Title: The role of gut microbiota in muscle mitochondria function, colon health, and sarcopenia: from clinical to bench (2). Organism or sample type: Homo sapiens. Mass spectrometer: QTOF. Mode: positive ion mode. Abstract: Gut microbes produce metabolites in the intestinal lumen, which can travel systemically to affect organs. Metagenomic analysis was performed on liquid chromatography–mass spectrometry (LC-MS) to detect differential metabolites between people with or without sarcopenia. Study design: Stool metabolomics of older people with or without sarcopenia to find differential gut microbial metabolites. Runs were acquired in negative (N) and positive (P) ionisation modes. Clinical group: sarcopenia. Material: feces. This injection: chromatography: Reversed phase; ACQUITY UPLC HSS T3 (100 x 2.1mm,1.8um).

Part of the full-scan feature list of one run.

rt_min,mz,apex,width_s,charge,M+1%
5.31,196.097,6.5e2,8,-,-
5.31,235.131,4.5e2,8,-,-
5.31,335.159,4.3e2,6,-,-
5.31,227.164,3.4e2,10,-,-
5.31,207.159,3.1e2,4,-,-
5.31,186.119,2.8e2,7,-,-
5.32,384.285,1.1e3,3,-,-
5.32,377.280,7.7e2,2,-,-
5.32,200.164,4.9e2,13,-,-
5.32,89.060,3.9e2,9,-,-
5.32,399.191,3.6e2,5,-,-
5.33,357.179,1.3e3,3,-,-
5.33,496.308,8.1e2,3,-,-
5.33,249.147,4.2e2,3,-,-
5.33,383.200,3.5e2,2,-,-
5.34,323.137,4.3e2,4,-,-
5.34,249.043,3.9e2,3,-,-
5.34,317.149,3.3e2,2,-,-
5.34,225.148,3.1e2,2,-,-
5.35,189.023,1.1e3,3,-,-
5.35,661.355,8.1e2,3,-,-
5.35,569.309,4.0e2,3,-,-
5.35,891.871,2.8e2,2,-,-
5.36,304.173,8.6e2,4,-,-
5.36,271.025,6.4e2,3,-,-
5.36,343.141,1.5e3,3,-,-
5.36,121.088,9.2e2,3,-,-
5.36,647.327,6.6e2,2,-,-
5.36,606.336,4.1e2,2,-,-
5.37,623.342,1.0e3,3,-,-
5.37,921.222,4.4e2,2,-,-
5.37,695.427,4.4e2,3,-,-
5.37,906.545,4.4e2,2,-,-
5.37,695.174,3.1e2,2,2,123
5.38,490.351,4.7e2,4,-,-
5.39,706.433,6.9e2,2,-,-
5.39,934.246,5.8e2,2,-,-
5.39,935.899,5.0e2,2,-,-
5.39,706.184,4.8e2,2,2,95
5.39,705.445,4.1e2,2,-,-
5.39,609.327,3.5e2,2,-,-
5.40,591.248,5.3e2,2,-,-
5.40,320.168,3.7e2,10,-,-
5.40,283.190,3.1e2,4,-,-
5.41,296.126,9.1e2,3,-,-
5.41,298.141,8.7e2,3,-,-
5.41,717.440,8.2e2,3,2,51
5.41,728.197,7.5e2,3,2,100
5.41,716.201,5.7e2,2,-,-
5.41,717.189,5.1e2,2,2,128
5.41,950.238,5.0e2,2,3,135
5.41,216.195,4.8e2,2,-,-
5.41,715.949,4.6e2,2,2,98
5.41,948.588,3.5e2,2,3,190
5.41,718.928,3.2e2,2,-,-
5.41,728.446,1.0e3,3,2,44
5.41,727.208,6.7e2,3,2,71
5.41,726.956,6.3e2,2,2,108
5.41,964.916,4.6e2,2,3,165
5.41,963.262,3.8e2,2,3,185
5.41,729.436,3.4e2,2,2,130
5.41,342.227,3.3e2,10,-,-
5.41,107.967,2.8e2,5,-,-
5.42,340.133,1.3e3,3,-,-
5.42,739.453,1.1e3,3,-,-
5.42,739.203,9.3e2,2,2,106
5.42,978.272,7.7e2,2,-,-
5.42,362.114,7.2e2,2,-,-
5.42,740.691,6.0e2,3,-,-
5.42,729.686,4.8e2,2,-,-
5.42,367.208,3.4e2,5,-,-
5.42,229.141,3.3e2,8,-,-
5.43,750.209,1.0e3,3,2,117
5.43,738.214,8.3e2,3,2,71
5.43,751.698,8.1e2,3,2,52
5.43,737.962,6.3e2,2,2,110
5.43,978.605,6.3e2,2,-,-
5.43,992.612,5.6e2,2,3,146
5.43,979.590,5.1e2,2,3,148
5.43,740.445,5.1e2,2,2,123
5.44,750.458,1.3e3,3,2,59
5.44,749.220,1.1e3,3,2,51
5.44,749.471,8.9e2,3,-,-
5.44,751.451,6.3e2,2,2,82
5.44,994.265,6.1e2,2,3,134
5.44,748.969,6.0e2,3,-,-
5.44,265.179,5.0e2,11,-,-
5.44,739.954,4.5e2,2,-,-
5.44,604.175,3.9e2,2,-,-
5.44,754.449,3.2e2,2,-,-
5.44,323.136,3.1e2,2,-,-
5.44,279.157,3.0e2,4,-,-
5.45,761.466,1.5e3,3,2,59
5.45,760.226,1.4e3,3,2,50
5.45,761.216,1.1e3,3,2,116
5.45,762.705,9.4e2,3,2,58
5.45,759.975,7.6e2,2,2,139
5.45,762.455,6.7e2,2,2,122
5.45,612.781,5.6e2,2,-,-
5.45,1007.288,5.1e2,2,3,188
5.45,612.980,4.7e2,2,-,-
5.45,670.358,4.4e2,9,-,-
5.45,777.456,3.3e2,2,-,-
5.46,622.377,5.7e2,2,-,-
5.46,1008.941,5.4e2,3,3,191
5.46,1025.601,3.8e2,2,-,-
5.46,130.159,3.7e2,62,-,-
5.46,622.776,3.4e2,2,-,-
5.46,771.233,1.4e3,3,2,50
5.46,772.223,1.2e3,3,2,121
5.46,773.711,1.1e3,3,2,52
5.46,770.981,8.9e2,3,2,144
5.46,630.390,8.7e2,3,-,-
5.46,773.463,8.4e2,3,2,96
5.46,784.468,7.8e2,2,2,113
5.46,788.710,6.3e2,2,-,-
5.46,1023.618,6.2e2,3,3,158
5.46,1021.964,5.9e2,2,3,161
5.46,622.577,5.7e2,3,-,-
5.46,621.585,5.3e2,2,-,-
5.46,621.985,5.2e2,2,-,-
5.46,787.723,5.1e2,2,-,-
5.46,621.786,4.9e2,2,-,-
5.46,1040.279,4.7e2,2,3,96
5.46,777.705,4.5e2,2,-,-
5.46,776.717,4.1e2,2,-,-
5.46,317.150,4.0e2,7,-,-
5.46,787.473,3.5e2,2,-,-
5.46,776.465,3.4e2,2,-,-
5.46,478.298,3.2e2,2,-,-
5.47,782.240,1.5e3,3,2,56
5.47,783.229,1.3e3,3,2,136
5.47,784.719,9.9e2,3,2,70
5.47,781.989,8.3e2,3,2,147
5.47,631.382,6.5e2,3,-,-
5.47,630.592,6.5e2,3,-,-
5.47,1036.638,5.8e2,3,3,182
5.47,631.582,5.3e2,2,-,-
5.47,638.404,4.8e2,2,-,-
5.47,630.191,4.4e2,2,-,-
5.47,788.962,3.8e2,2,-,-
5.47,630.792,3.7e2,2,-,-
5.47,629.400,3.7e2,2,-,-
5.48,210.113,1.6e3,3,-,-
5.48,793.246,1.5e3,3,2,51
5.48,794.236,1.4e3,3,2,151
5.48,795.975,9.9e2,3,-,-
5.48,639.196,9.3e2,3,-,-
5.48,1038.293,7.0e2,3,3,149
5.48,639.398,6.7e2,2,-,-
5.48,1051.314,6.3e2,2,3,161
5.48,1054.953,6.2e2,2,-,-
5.48,648.795,5.8e2,2,-,-
5.48,798.478,5.7e2,2,-,-
5.48,640.387,4.6e2,3,-,-
5.48,638.205,4.5e2,2,-,-
5.48,639.988,4.5e2,2,-,-
5.48,631.783,4.3e2,2,-,-
5.48,798.729,4.2e2,2,-,-
5.49,805.242,1.6e3,3,2,105
5.49,648.001,1.1e3,2,-,-
5.49,806.731,1.1e3,3,2,61
5.49,795.724,1.1e3,3,2,66
5.49,648.202,1.1e3,2,-,-
5.49,804.002,1.0e3,3,2,134
5.49,792.995,1.0e3,3,2,127
5.49,1052.968,9.0e2,2,3,127
5.49,806.483,8.7e2,2,2,112
5.49,1067.644,8.6e2,3,3,124
5.49,649.193,8.2e2,2,-,-
5.49,640.188,6.4e2,3,-,-
5.49,648.992,6.2e2,2,-,-
5.49,648.402,5.3e2,2,-,-
5.49,809.482,5.2e2,2,-,-
5.49,647.211,5.1e2,2,-,-
5.49,1055.285,4.0e2,2,-,-
5.49,799.468,3.7e2,2,2,115
5.49,1069.301,3.4e2,2,3,179
5.50,815.259,1.6e3,3,2,59
5.50,815.510,1.5e3,2,-,-
5.50,817.738,1.3e3,3,2,51
5.50,656.806,1.0e3,2,-,-
5.50,657.007,9.5e2,3,-,-
5.50,815.008,8.7e2,3,1,53
5.50,657.798,6.9e2,3,-,-
5.50,647.801,6.4e2,2,-,-
5.50,657.997,6.3e2,3,-,-
5.50,1065.990,5.9e2,3,3,173
5.50,666.403,5.7e2,2,-,-
5.50,656.015,5.6e2,2,-,-
5.50,1080.664,5.3e2,3,3,180
5.50,820.741,5.2e2,2,-,-
5.50,657.208,5.0e2,2,-,-
5.50,821.731,4.7e2,2,-,-
5.50,657.600,4.7e2,2,-,-
5.50,820.491,4.7e2,2,-,-
5.50,810.977,4.5e2,2,-,-
5.50,810.726,3.7e2,2,-,-
5.51,816.249,1.2e3,3,2,146
5.51,826.014,1.1e3,3,2,119
